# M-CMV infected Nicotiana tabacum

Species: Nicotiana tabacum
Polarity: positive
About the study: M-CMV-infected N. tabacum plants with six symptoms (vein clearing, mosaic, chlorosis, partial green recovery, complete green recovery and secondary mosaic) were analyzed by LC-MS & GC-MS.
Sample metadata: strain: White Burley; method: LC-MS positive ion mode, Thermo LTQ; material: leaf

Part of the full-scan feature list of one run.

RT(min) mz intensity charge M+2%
5.29 906.7 2.6e4 - -
5.29 636.6 2.2e4 - -
5.29 386.4 2.1e4 - -
5.30 526.8 2.9e4 - -
5.30 216.2 2.2e4 - -
5.31 328.3 9.1e4 - -
5.31 393.4 6.3e4 1 -
5.31 333.4 5.7e4 - -
5.31 863.7 4.9e4 - -
5.31 269.4 4.5e4 - -
5.31 827.9 2.1e4 - -
5.31 611.2 7.0e4 1 -
5.31 738.4 4.4e4 - -
5.31 854.9 2.3e4 - -
5.32 588.8 1.2e5 - -
5.32 605.0 8.6e4 - -
5.32 609.7 6.1e4 - -
5.32 601.2 4.9e4 - -
5.32 310.3 4.9e4 - -
5.32 858.7 4.3e4 - -
5.32 617.3 3.8e4 - -
5.32 997.7 3.7e4 - -
5.32 276.2 3.5e4 - -
5.32 638.8 3.2e4 - -
5.32 619.5 3.2e4 - -
5.32 826.5 3.0e4 - -
5.32 613.1 2.8e4 - -
5.32 802.6 2.5e4 1 -
5.32 806.6 2.5e4 - -
5.32 627.9 2.5e4 - -
5.32 632.2 2.3e4 - -
5.32 774.8 2.3e4 - -
5.32 725.9 2.2e4 - -
5.33 594.1 1.1e5 - -
5.33 505.3 9.9e4 - -
5.33 592.4 7.1e4 - -
5.33 286.3 6.6e4 - -
5.33 881.2 4.5e4 - -
5.33 599.8 4.5e4 - -
5.33 687.5 4.1e4 - -
5.33 994.8 3.7e4 - -
5.33 996.9 3.5e4 - -
5.33 618.3 3.1e4 - -
5.33 922.7 2.8e4 - -
5.33 660.8 2.8e4 - -
5.33 598.4 2.8e4 - -
5.33 636.2 2.7e4 - -
5.33 369.2 2.6e4 - -
5.33 614.7 2.5e4 - -
5.33 860.5 2.1e4 - -
5.33 607.1 6.1e4 - -
5.33 682.4 3.6e4 - -
5.33 848.6 2.1e4 - -
5.34 306.2 1.0e5 - -
5.34 307.3 7.4e4 - -
5.34 601.7 5.3e4 - -
5.34 854.3 3.4e4 - -
5.34 901.6 2.6e4 - -
5.34 606.3 2.4e4 - -
5.35 879.9 6.9e4 - -
5.35 832.7 5.1e4 - -
5.35 334.3 4.5e4 - -
5.35 570.5 3.4e4 - -
5.35 905.1 2.7e4 - -
5.35 856.8 2.7e4 - -
5.35 210.2 2.6e4 - -
5.35 775.9 2.6e4 - -
5.35 621.4 2.5e4 - -
5.35 565.5 2.0e4 - -
5.35 399.3 1.1e5 1 14
5.35 554.8 6.1e4 - -
5.35 275.3 3.8e4 - -
5.35 737.7 3.0e4 - -
5.35 437.5 2.3e4 - -
5.36 421.4 3.6e4 1 -
5.36 871.2 2.5e4 - -
5.37 200.3 9.5e4 - -
5.37 568.6 3.3e4 - -
5.37 867.8 2.2e4 - -
5.37 923.8 2.1e4 - -
5.37 357.4 2.0e4 - -
5.38 313.3 9.1e4 - -
5.38 759.7 7.4e4 1 -
5.38 817.8 4.2e4 - -
5.38 550.8 3.8e4 - -
5.38 859.7 3.5e4 - -
5.38 757.6 3.0e4 - -
5.38 894.6 3.0e4 - -
5.38 551.8 2.6e4 - -
5.38 914.8 2.5e4 - -
5.38 962.4 2.3e4 - -
5.38 975.3 2.2e4 - -
5.38 963.9 2.1e4 - -
5.38 950.7 2.1e4 - -
5.38 373.5 2.1e4 - -
5.38 901.1 2.0e4 - -
5.38 322.2 1.2e5 - -
5.38 393.5 5.7e4 - -
5.38 624.9 4.7e4 - -
5.38 892.6 4.4e4 1 -
